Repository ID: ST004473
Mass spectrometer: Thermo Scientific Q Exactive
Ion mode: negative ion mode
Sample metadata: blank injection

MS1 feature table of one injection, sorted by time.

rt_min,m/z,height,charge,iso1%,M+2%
9.98,257.067,3.5e5,1,12,-
9.98,105.019,2.8e5,-,-,-
9.98,207.030,2.3e5,-,-,-
9.98,257.103,2.2e5,-,-,-
9.98,247.119,2.1e5,-,-,-
9.98,155.071,1.7e5,-,-,-
9.98,275.114,1.7e5,-,-,-
9.98,113.061,1.6e5,-,-,-
9.98,305.045,1.6e5,-,-,-
9.98,196.025,1.5e5,-,-,-
9.98,227.093,1.4e5,-,-,-
9.98,74.025,1.2e5,-,-,-
9.98,217.108,1.1e6,1,12,-
9.98,231.087,1.0e6,1,11,-
9.98,215.093,9.6e5,1,11,-
9.98,203.056,9.4e5,1,8,-
9.98,171.066,8.3e5,1,10,-
9.98,229.108,5.0e5,1,12,-
9.98,229.072,4.7e5,1,13,-
9.98,259.082,4.0e5,1,14,-
9.98,197.009,3.6e5,-,-,-
9.98,245.067,2.9e5,-,-,-
9.98,287.114,2.6e5,-,-,-
9.98,303.109,2.6e5,-,-,-
9.98,221.046,2.6e5,1,11,-
9.98,227.056,2.6e5,-,-,-
9.98,243.124,2.4e5,1,18,-
9.98,125.024,2.3e5,-,-,-
9.98,213.077,2.2e5,-,-,-
9.98,241.072,2.0e5,-,-,-
9.98,261.098,1.9e5,-,-,-
9.98,518.102,1.8e5,1,22,-
9.98,247.082,1.8e5,-,-,-
9.98,275.077,1.6e5,-,-,-
9.98,271.119,1.5e5,-,-,-
9.98,111.082,1.4e5,-,-,-
9.98,289.093,1.4e5,-,-,-
9.98,285.098,1.3e5,-,-,-
9.98,317.124,1.2e5,-,-,-
9.98,301.129,1.1e5,-,-,-
9.99,217.072,9.4e5,1,9,-
9.99,201.077,9.1e5,1,10,-
9.99,215.056,8.0e5,-,-,-
9.99,127.076,7.9e5,1,8,-
9.99,189.077,6.3e5,1,9,-
9.99,135.030,4.6e5,-,-,-
9.99,99.045,3.8e5,-,-,-
9.99,127.040,3.8e5,-,-,-
9.99,243.051,3.6e5,1,11,-
9.99,100.986,3.3e5,-,-,-
9.99,143.035,2.8e5,-,-,-
9.99,199.061,2.8e5,-,-,-
9.99,181.014,2.7e5,-,-,-
9.99,203.093,2.7e5,-,-,-
9.99,193.051,2.3e5,-,-,-
9.99,271.083,2.2e5,1,13,-
9.99,211.025,2.0e5,-,-,-
9.99,233.103,1.6e5,-,-,-
9.99,233.067,1.5e5,-,-,-
9.99,189.040,1.2e5,-,-,-
9.99,229.035,1.2e5,-,-,-
9.99,185.046,1.2e5,-,-,-
9.99,289.129,1.1e5,-,-,-
10.00,157.051,6.7e5,-,-,-
10.00,185.082,3.2e5,1,11,-
10.00,116.035,2.9e5,-,-,-
10.00,231.051,2.9e5,-,-,-
10.00,219.051,1.8e5,-,-,-
10.00,148.965,1.4e5,-,-,-
10.00,273.098,1.0e6,1,13,-
10.00,152.986,3.5e5,-,-,-
10.00,309.040,1.3e5,-,-,-
10.01,97.066,1.2e5,-,-,-
10.01,119.076,1.1e5,-,-,-
10.02,217.035,5.3e5,1,10,-
10.02,165.086,1.4e5,-,-,-
10.03,115.076,7.7e5,-,-,-
10.03,171.030,1.1e5,-,-,-
10.04,205.072,1.2e5,-,-,-
10.06,140.965,1.7e5,-,-,-
10.13,187.061,4.8e5,-,-,-
10.13,175.025,1.4e5,-,-,-
10.14,145.014,1.1e5,-,-,-
10.14,175.061,6.6e5,1,8,-
10.17,141.070,1.9e5,-,-,-
10.18,140.964,1.9e5,-,-,-
10.18,255.088,1.7e5,1,14,-
10.21,180.067,1.4e5,-,-,-
10.21,124.007,3.6e5,-,-,-
10.24,141.070,1.9e5,-,-,-
10.29,140.965,1.8e5,-,-,-
10.31,140.963,1.8e5,-,-,-
10.32,115.004,1.3e5,-,-,-
10.34,141.070,1.9e5,-,-,-
10.35,219.175,1.7e5,1,20,-
10.36,106.041,2.8e5,-,-,-
10.36,140.963,1.9e5,-,-,-
10.37,141.071,1.7e5,-,-,-
10.39,85.029,2.7e5,1,6,-
10.47,162.049,6.9e5,-,-,-
10.48,99.045,5.2e5,1,7,-
10.53,189.040,2.2e5,-,-,-
10.53,111.009,2.0e5,-,-,-
10.56,141.071,1.9e5,-,-,-
10.57,140.963,1.8e5,-,-,-
10.68,140.964,1.9e5,-,-,-
10.70,141.071,1.9e5,-,-,-
10.70,131.082,1.5e5,-,-,-
10.72,96.977,1.6e5,-,-,-
10.75,207.945,1.2e5,-,-,-
10.76,176.984,2.0e5,-,-,-
10.76,144.975,1.9e5,-,-,-
10.77,87.045,9.6e5,-,-,-
10.77,113.024,2.2e5,1,7,-
10.81,173.009,6.7e5,-,-,-
10.84,141.070,1.9e5,-,-,-
10.87,140.963,2.0e5,-,-,-
10.90,145.051,1.0e6,1,7,-
10.99,140.963,1.9e5,-,-,-
11.03,116.973,1.9e5,-,-,-
11.06,140.963,1.9e5,-,-,-
11.06,138.971,1.2e5,-,-,-
11.08,141.070,1.9e5,-,-,-
11.08,161.009,2.0e5,-,-,-
11.12,140.965,1.9e5,-,-,-
11.16,141.071,1.9e5,-,-,-
11.19,141.069,1.5e5,-,-,-
11.20,132.038,1.1e5,-,-,-
11.21,140.964,2.0e5,-,-,-
11.24,140.964,2.0e5,-,-,-
11.24,116.973,1.7e5,-,-,-
11.26,106.041,3.2e5,-,-,-
11.26,141.070,2.0e5,-,-,-
11.32,74.024,1.0e5,-,-,-
11.34,203.056,1.4e5,-,-,-
11.38,116.978,1.7e5,-,-,-
11.40,116.973,1.9e5,-,-,-
11.41,141.071,2.1e5,-,-,-
11.41,119.024,1.3e5,-,-,-
11.42,140.963,2.1e5,-,-,-
11.44,99.009,3.0e5,-,-,-
11.45,118.023,6.6e5,-,-,-
11.46,141.070,2.1e5,-,-,-
11.52,140.964,2.1e5,-,-,-
11.52,116.980,1.4e5,-,-,-
11.54,136.892,6.8e5,-,-,-
11.54,135.895,2.5e5,-,-,-
11.54,141.071,2.1e5,-,-,-
11.54,116.973,2.1e5,-,-,-
11.54,132.900,1.2e5,-,-,-
11.56,140.962,1.8e5,-,-,-
11.58,103.040,1.5e5,-,-,-
11.61,141.069,1.1e5,-,-,-
11.65,141.069,1.4e5,-,-,-
11.68,103.040,1.6e5,-,-,-
11.71,140.964,2.2e5,-,-,-
11.75,106.041,2.8e5,-,-,-
11.77,102.971,1.5e5,-,-,-
11.81,141.069,2.0e5,-,-,-
11.82,105.008,1.1e5,-,-,-
11.85,103.040,1.8e5,-,-,-
11.86,104.007,4.0e5,-,-,-
11.90,103.036,1.4e5,-,-,-
11.95,140.963,2.1e5,-,-,-
11.96,141.072,1.9e5,-,-,-
11.97,140.965,1.8e5,-,-,-
12.00,140.963,1.9e5,-,-,-
12.01,103.040,1.6e5,-,-,-
12.07,103.040,1.6e5,-,-,-
12.08,140.964,2.2e5,-,-,-
12.10,141.070,2.2e5,-,-,-
12.13,141.071,2.0e5,-,-,-
12.13,103.040,1.6e5,-,-,-
12.13,140.965,2.1e5,-,-,-
12.15,141.070,2.1e5,-,-,-
12.15,140.962,1.8e5,-,-,-
12.19,141.071,2.2e5,-,-,-
12.21,101.981,1.7e5,-,-,-
12.23,140.964,2.2e5,-,-,-
12.27,118.993,1.0e5,-,-,-
12.45,141.070,2.2e5,-,-,-
12.47,162.960,2.6e5,-,-,-
12.49,140.964,2.2e5,-,-,-
12.61,188.939,1.5e5,-,-,-
12.68,228.932,1.8e5,-,-,-
12.69,141.070,2.2e5,-,-,-
12.72,140.963,2.2e5,-,-,-
12.75,270.943,1.7e5,-,-,-
12.76,181.009,6.6e5,-,-,-
12.77,204.971,3.6e5,-,-,-
12.82,141.069,1.6e5,-,-,-
12.82,140.964,2.3e5,-,-,-
12.82,118.994,1.1e5,-,-,-
12.85,140.963,2.3e5,-,-,-
12.88,141.071,2.4e5,-,-,-
12.89,140.963,2.3e5,-,-,-
12.89,103.040,2.0e5,-,-,-
12.94,217.072,1.4e5,-,-,-
12.94,74.024,1.1e5,-,-,-
12.95,203.056,2.9e5,1,10,-
